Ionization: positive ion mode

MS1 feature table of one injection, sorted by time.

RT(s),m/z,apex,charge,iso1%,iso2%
43,126.940,3.3e1,-,-,-
44,224.989,1.4e2,-,-,-
44,225.987,1.3e2,-,-,-
44,201.976,1.0e2,-,-,-
44,265.927,9.2e1,-,-,-
44,151.953,6.7e1,-,-,-
44,132.999,5.5e1,-,-,-
44,226.901,4.8e1,-,-,-
44,105.964,4.6e1,-,-,-
44,411.917,3.6e1,-,-,-
44,110.266,3.4e1,-,-,-
44,125.988,1.1e2,-,-,-
46,526.740,9.5e1,-,-,-
47,294.843,1.4e2,-,-,-
48,376.800,8.8e1,-,-,-
48,1347.280,6.6e1,-,-,-
48,1036.429,1.2e2,-,-,-
50,275.844,1.2e2,-,-,-
50,322.966,1.0e2,-,-,-
50,133.061,9.7e1,-,-,-
51,105.112,1.3e2,-,-,-
51,131.055,1.1e2,-,-,-
51,104.402,8.9e1,-,-,-
51,458.889,5.9e1,-,-,-
51,120.066,4.5e1,-,-,-
52,102.054,1.0e2,-,-,-
52,134.047,4.4e1,-,-,-
52,109.030,4.4e1,-,-,-
52,149.066,4.3e1,-,-,-
53,404.997,4.0e1,-,-,-
53,221.025,3.7e1,-,-,-
53,249.035,3.7e1,-,-,-
54,604.996,6.4e1,-,-,-
56,482.096,1.4e2,-,-,-
56,145.049,1.1e2,-,-,-
56,463.986,1.0e2,-,-,-
56,571.074,9.8e1,1,37,-
56,184.025,9.7e1,-,-,-
56,660.133,8.7e1,-,-,-
56,279.045,8.3e1,-,-,-
56,652.212,8.3e1,-,-,-
56,491.150,6.8e1,-,-,-
56,784.207,6.6e1,-,-,-
56,542.073,5.3e1,-,-,-
56,936.118,5.1e1,-,-,-
56,365.093,5.1e1,-,-,-
56,302.127,4.7e1,-,-,-
56,127.040,1.4e2,-,-,-
56,783.182,1.1e2,-,-,-
56,163.060,1.0e2,-,-,-
56,441.085,9.3e1,-,-,-
56,343.116,8.8e1,-,-,-
56,183.034,8.7e1,-,-,-
56,570.092,8.3e1,-,-,-
56,713.076,7.7e1,-,-,-
56,806.090,7.3e1,-,-,-
56,189.038,6.3e1,-,-,-
56,966.123,6.2e1,-,-,-
56,115.039,5.9e1,-,-,-
56,272.111,5.7e1,-,-,-
56,1037.151,5.5e1,-,-,-
56,773.055,5.3e1,-,-,-
56,529.065,5.3e1,-,-,-
56,157.015,5.2e1,-,-,-
56,892.927,4.6e1,-,-,-
56,522.190,3.3e1,-,-,-
57,448.154,1.0e2,-,-,-
57,552.151,7.4e1,-,-,-
57,958.094,7.1e1,-,-,-
57,842.054,6.0e1,-,-,-
57,360.140,5.8e1,-,-,-
57,143.034,4.9e1,-,-,-
57,1184.158,3.9e1,-,-,-
57,303.026,6.4e1,-,-,-
57,476.143,6.1e1,-,-,-
57,563.045,4.7e1,-,-,-
58,176.113,3.7e1,-,-,-
58,455.112,4.7e1,-,-,-
58,562.057,3.6e1,-,-,-
59,277.027,1.2e2,-,-,-
59,460.189,7.8e1,-,-,-
59,516.992,5.5e1,-,-,-
59,118.087,1.4e2,-,-,-
59,332.126,3.6e1,-,-,-
61,230.989,8.1e1,-,-,-
61,495.004,6.0e1,-,-,-
61,494.996,6.2e1,-,-,-
63,431.962,9.1e1,-,-,-
63,351.003,3.5e1,-,-,-
63,637.994,3.4e1,-,-,-
64,298.092,8.6e1,-,-,-
64,157.011,5.0e1,-,-,-
65,430.955,6.5e1,-,-,-
69,277.025,6.9e1,-,-,-
70,812.232,3.5e1,-,-,-
70,162.021,3.5e1,-,-,-
71,310.085,1.1e2,1,15,-
71,346.045,4.7e1,-,-,-
71,340.077,4.4e1,-,-,-
72,131.034,3.6e1,-,-,-
73,128.949,3.4e1,-,-,-
74,124.040,8.7e1,-,-,-
77,478.941,4.8e1,-,-,-
77,461.983,1.2e2,-,-,-
77,184.025,9.0e1,-,-,-
77,870.999,7.5e1,-,-,-
77,479.941,7.5e1,-,-,-
77,902.967,6.3e1,-,-,-
77,683.984,6.2e1,-,-,-
77,651.148,4.4e1,-,-,-
77,499.941,4.2e1,-,-,-
77,461.154,3.9e1,-,-,-
78,541.102,8.1e1,-,-,-
78,368.039,3.5e1,-,-,-
78,162.073,4.2e1,-,-,-
79,115.039,6.5e1,-,-,-
79,146.093,3.6e1,-,-,-
80,307.074,4.5e1,2,25,-
81,128.952,4.2e1,-,-,-
82,158.001,4.1e1,-,-,-
83,141.959,1.4e2,-,-,-
85,150.058,1.4e2,-,-,-
85,133.032,9.8e1,-,-,-
85,360.993,4.1e1,-,-,-
86,233.056,1.3e2,1,15,-
86,311.085,4.6e1,-,-,-
86,175.120,3.7e1,-,-,-
86,669.069,3.5e1,-,-,-
86,340.076,1.0e2,1,20,-
87,615.158,1.3e2,1,27,22
87,308.591,5.1e1,-,-,-
88,308.514,7.8e1,-,-,-
88,251.066,7.4e1,-,-,-
88,362.008,5.2e1,-,-,-
88,668.067,4.9e1,-,-,-
88,346.041,4.5e1,-,-,-
88,162.021,9.9e1,-,-,-
88,361.000,4.6e1,-,-,-
89,542.054,4.6e1,-,-,-
89,428.023,3.8e1,1,29,-
89,123.054,3.8e1,-,-,-
90,524.049,4.7e1,1,33,-
90,231.095,3.5e1,-,-,-
93,158.962,8.1e1,-,-,-
93,158.002,5.1e1,-,-,-
93,332.128,3.7e1,-,-,-
98,303.948,3.7e1,-,-,-
98,188.947,3.5e1,-,-,-
98,261.055,3.3e1,-,-,-
98,298.008,1.3e2,-,-,-
99,285.937,9.6e1,-,-,-
99,130.050,1.0e2,1,11,-
99,228.007,6.8e1,-,-,-
99,189.038,4.5e1,-,-,-
100,277.034,1.1e2,-,-,-
100,117.018,4.6e1,-,-,-
100,263.015,4.4e1,-,-,-
100,261.059,3.5e1,-,-,-
100,205.950,3.5e1,-,-,-
106,308.085,5.3e1,-,-,-
107,270.094,8.9e1,1,19,-
107,124.038,4.6e1,-,-,-
108,408.091,3.8e1,-,-,-
109,173.137,5.8e1,-,-,-
110,186.957,4.5e1,-,-,-
111,141.959,1.4e2,-,-,-
112,482.094,6.7e1,1,31,-
112,346.047,4.8e1,-,-,-
112,130.050,1.1e2,-,-,-
112,312.125,7.3e1,-,-,-
112,275.558,4.9e1,-,-,-
113,165.054,1.3e2,-,-,-
113,538.114,9.1e1,-,-,-
113,298.563,7.2e1,1,20,-
113,666.053,6.8e1,1,61,-
113,136.075,6.4e1,-,-,-
113,409.078,5.4e1,-,-,-
113,313.030,4.8e1,-,-,-
114,113.023,4.8e1,-,-,-
114,166.070,5.7e1,-,-,-
115,241.155,4.8e1,-,-,-
117,414.157,3.7e1,-,-,-
117,286.088,7.9e1,-,-,-
119,176.038,3.6e1,-,-,-
119,241.150,4.1e1,-,-,-
120,138.092,7.1e1,-,-,-
120,186.955,4.6e1,-,-,-
120,412.151,1.0e2,-,-,-
121,305.085,3.6e1,-,-,-
122,148.052,1.4e2,-,-,-
122,180.070,5.9e1,-,-,-
122,286.089,4.7e1,-,-,-
122,149.045,9.5e1,-,-,-
122,284.098,4.4e1,-,-,-
124,392.099,4.6e1,-,-,-
124,102.128,3.9e1,-,-,-
130,342.135,1.1e2,-,-,-
131,286.089,1.3e2,-,-,-
132,361.137,4.4e1,-,-,-
133,319.044,9.5e1,-,-,-
